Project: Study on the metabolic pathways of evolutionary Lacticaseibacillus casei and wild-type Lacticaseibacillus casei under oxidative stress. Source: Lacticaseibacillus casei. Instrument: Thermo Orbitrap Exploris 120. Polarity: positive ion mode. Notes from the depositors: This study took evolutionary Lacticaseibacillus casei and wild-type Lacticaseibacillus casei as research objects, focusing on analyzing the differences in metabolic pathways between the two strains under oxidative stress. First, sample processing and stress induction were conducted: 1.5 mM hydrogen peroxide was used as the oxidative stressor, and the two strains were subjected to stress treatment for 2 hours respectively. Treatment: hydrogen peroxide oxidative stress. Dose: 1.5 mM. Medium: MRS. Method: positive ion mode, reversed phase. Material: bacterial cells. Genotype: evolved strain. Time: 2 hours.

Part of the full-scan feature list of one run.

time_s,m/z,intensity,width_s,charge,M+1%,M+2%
42,146.0924,1.0e7,2,-,-,-
42,427.7091,1.0e7,2,2,47,-
42,317.2184,8.9e6,1,-,-,-
42,262.1395,8.2e6,2,-,-,-
42,306.1665,8.1e6,1,-,-,-
42,331.1611,7.7e6,2,2,51,-
42,219.1339,7.4e6,2,-,-,-
42,333.2132,7.2e6,2,-,-,-
42,159.1128,7.2e6,2,-,-,-
42,246.1449,7.1e6,3,-,-,-
42,230.1862,7.0e6,2,-,-,-
42,195.1233,6.7e6,2,-,-,-
42,420.1725,6.6e6,2,1,24,-
42,522.1863,6.6e6,2,1,28,-
42,358.1715,6.5e6,2,-,-,-
42,446.1881,6.5e6,2,1,22,-
42,148.0968,6.4e6,2,-,-,-
42,203.1026,6.4e6,2,-,-,-
42,406.2066,6.2e6,2,-,-,-
42,641.3366,6.2e6,2,1,32,-
42,445.2044,6.2e6,2,1,21,-
42,313.1747,5.8e6,2,2,31,-
42,260.1240,5.7e6,2,-,-,-
42,428.2616,5.7e6,2,-,-,-
42,397.2199,5.5e6,1,-,-,-
42,372.1877,5.4e6,3,-,-,-
42,310.1764,5.2e6,2,-,-,-
42,486.2308,5.2e6,2,-,-,-
42,558.2516,5.1e6,2,2,78,-
42,570.3002,5.0e6,1,-,-,-
42,328.1737,4.8e6,2,-,-,-
42,347.1560,4.7e6,2,-,-,-
42,501.2297,4.7e6,2,1,28,-
42,334.1609,4.6e6,2,-,-,-
42,188.1155,4.6e6,2,-,-,-
42,385.1951,4.6e6,2,2,43,-
42,289.1508,4.5e6,2,-,-,-
42,376.1820,4.4e6,1,-,-,-
42,247.1401,4.4e6,2,-,-,-
42,343.1726,4.4e6,1,-,-,-
42,345.2245,4.3e6,2,-,-,-
42,274.1396,4.2e6,2,-,-,-
42,338.1831,4.2e6,2,-,-,-
42,166.1205,4.2e6,1,-,-,-
42,767.4050,4.1e6,1,-,-,-
42,320.1455,3.9e6,2,-,-,-
42,305.1342,3.9e6,1,-,-,-
42,560.2307,3.9e6,2,-,-,-
42,389.2390,3.7e6,2,-,-,-
42,402.1983,3.7e6,3,-,-,-
42,554.3046,3.7e6,2,-,-,-
42,485.3081,3.5e6,2,-,-,-
42,364.0653,3.4e6,2,-,-,-
42,429.2093,3.4e6,2,-,-,-
42,415.1924,3.2e6,1,-,-,-
42,375.2224,3.2e6,2,-,-,-
42,383.6957,3.2e6,2,-,-,-
42,607.7733,3.1e6,2,-,-,-
42,333.1770,3.1e6,2,-,-,-
42,374.2397,3.0e6,2,-,-,-
42,112.0869,3.0e6,2,-,-,-
42,473.7149,2.9e6,2,-,-,-
42,375.1878,2.9e6,2,-,-,-
42,331.2341,2.9e6,1,-,-,-
42,326.1821,2.8e6,2,-,-,-
42,403.2299,2.8e6,2,-,-,-
42,359.1560,2.7e6,2,-,-,-
42,359.1720,2.7e6,2,-,-,-
42,321.1842,2.7e6,2,-,-,-
42,201.6265,2.7e6,2,-,-,-
42,687.2941,2.7e6,1,-,-,-
42,294.1185,2.7e6,2,-,-,-
42,299.1714,2.7e6,2,-,-,-
42,186.0872,2.5e6,2,-,-,-
42,682.3634,2.5e6,1,-,-,-
42,302.1345,2.4e6,2,-,-,-
42,181.1258,2.4e6,2,-,-,-
42,375.2359,2.3e6,2,-,-,-
42,202.6288,2.3e6,2,-,-,-
42,400.1944,2.3e6,1,-,-,-
42,504.7284,2.3e6,1,-,-,-
42,255.4609,2.2e6,1,-,-,-
42,388.2549,2.2e6,1,-,-,-
42,347.1928,2.1e6,2,-,-,-
42,292.1630,2.1e6,2,-,-,-
42,631.2693,2.1e6,1,-,-,-
42,320.1274,2.1e6,1,-,-,-
42,238.6392,2.0e6,2,-,-,-
42,418.1932,2.0e6,2,-,-,-
42,503.2101,2.0e6,2,-,-,-
42,194.6187,1.9e6,1,-,-,-
42,387.1859,1.9e6,2,-,-,-
42,232.1402,1.9e6,2,-,-,-
42,357.6800,1.9e6,2,-,-,-
42,293.6511,1.8e6,1,-,-,-
42,209.1264,1.8e6,2,-,-,-
42,460.2027,1.8e6,3,-,-,-
42,538.2187,1.8e6,1,-,-,-
42,367.1701,1.8e6,3,-,-,-
42,345.1404,1.8e6,1,-,-,-
42,574.2465,1.1e7,2,1,24,-
42,201.0869,1.1e7,2,-,-,-
42,170.0811,9.3e6,2,-,-,-
42,236.1497,8.2e6,2,-,-,-
42,414.1973,7.5e6,3,-,-,-
42,162.0760,7.0e6,2,-,-,-
42,303.1664,5.8e6,2,-,-,-
42,361.1718,5.6e6,2,-,-,-
42,275.1713,5.4e6,2,-,-,-
42,290.1347,5.1e6,2,-,-,-
42,174.1126,4.3e6,2,-,-,-
42,517.2250,4.1e6,2,-,-,-
42,471.2927,4.0e6,2,-,-,-
42,434.7173,3.9e6,2,-,-,-
42,490.2140,3.5e6,2,-,-,-
42,264.6606,3.3e6,2,-,-,-
42,472.2016,3.3e6,2,-,-,-
42,243.1454,3.0e6,1,-,-,-
42,526.2624,2.6e6,2,-,-,-
42,519.2046,2.5e6,2,-,-,-
42,342.1765,2.5e6,2,-,-,-
42,521.2202,2.4e6,2,-,-,-
42,171.0764,2.4e6,2,-,-,-
42,252.1447,2.3e6,2,-,-,-
42,616.2577,2.2e6,1,-,-,-
42,602.2412,2.1e6,2,-,-,-
42,689.2719,2.0e6,2,-,-,-
42,493.1773,2.0e6,1,-,-,-
42,457.7216,1.9e6,2,-,-,-
42,217.0819,1.8e6,2,-,-,-
43,119.0835,4.8e6,2,-,-,-
43,470.2358,4.5e6,3,2,70,-
43,137.0458,4.4e6,2,-,-,-
43,345.1770,3.4e6,3,-,-,-
43,542.2569,3.1e6,2,-,-,-
43,237.1344,2.2e6,3,-,-,-
43,476.1986,2.2e6,2,-,-,-
43,412.7163,2.2e6,2,-,-,-
43,577.2468,2.2e6,2,-,-,-
43,480.2246,1.9e6,1,-,-,-
43,186.1236,1.9e6,3,-,-,-
43,158.1539,1.9e6,2,-,-,-
43,360.1874,1.8e6,2,-,-,-
43,416.2137,1.8e6,1,-,-,-
43,568.2727,2.1e6,3,-,-,-
44,213.1232,7.6e6,2,-,-,-
44,158.0923,7.3e6,2,-,-,-
44,304.1504,2.9e6,4,-,-,-
44,422.2496,2.9e6,2,1,21,-
44,266.1233,8.9e6,4,1,11,-
44,315.1662,8.5e6,3,1,13,-
44,203.0525,8.0e6,4,-,-,-
44,106.0498,7.9e6,1,-,-,-
44,114.0662,2.9e6,4,-,-,-
45,166.0532,7.3e6,4,-,-,-
45,219.1338,6.0e6,2,1,11,-
45,332.9671,2.6e6,4,-,-,-
45,200.0440,2.4e6,4,-,-,-
45,290.0757,2.0e6,3,-,-,-
45,414.0454,1.8e6,3,1,23,-
45,342.1394,3.7e6,5,1,16,-
45,194.1174,2.4e6,4,-,-,-
45,365.1053,2.3e6,4,-,-,-
45,280.9954,1.8e6,4,-,-,-
46,260.1604,5.4e6,3,1,14,-
46,344.1340,4.9e6,7,1,17,-
47,426.0087,2.3e6,6,-,-,-
47,226.1549,9.6e6,11,-,-,-
47,124.0393,8.3e6,4,1,7,-
47,230.9901,6.1e6,4,1,8,-
47,427.0166,2.2e6,5,1,16,27
47,261.0369,2.0e6,6,-,-,-
47,437.9727,1.8e6,5,-,-,-
48,242.9824,4.6e6,6,-,-,-
48,384.2062,2.4e6,4,-,-,-
48,287.9801,4.2e6,6,-,-,-
48,321.1722,2.5e6,5,-,-,-
49,325.0432,2.6e6,3,1,11,-
51,81.5206,5.7e6,10,-,-,-
51,110.0200,5.4e6,13,-,-,-
51,233.9820,2.7e6,6,-,-,-
51,90.5258,2.6e6,9,-,-,-
53,98.5120,7.7e6,12,-,-,-
53,172.9769,3.5e6,14,-,-,-
53,111.0202,3.0e6,11,-,-,-
53,90.5069,2.9e6,6,-,-,-
54,182.9851,5.0e6,8,-,-,-
54,99.5122,2.3e6,8,-,-,-
54,113.9637,2.1e6,9,-,-,-
54,317.1455,1.9e6,3,1,17,-
55,208.6161,2.0e6,2,2,24,-
55,158.9613,4.5e6,4,-,-,-
55,112.0505,2.8e6,1,-,-,-
55,90.5069,2.8e6,2,-,-,-
55,136.0617,1.2e7,1,1,5,-
55,324.0590,1.1e7,2,1,9,-
55,141.9585,5.2e6,7,-,-,-
55,186.9561,2.5e6,4,-,-,-
56,152.0566,7.8e6,3,-,-,-
56,244.0927,3.9e6,3,1,9,-
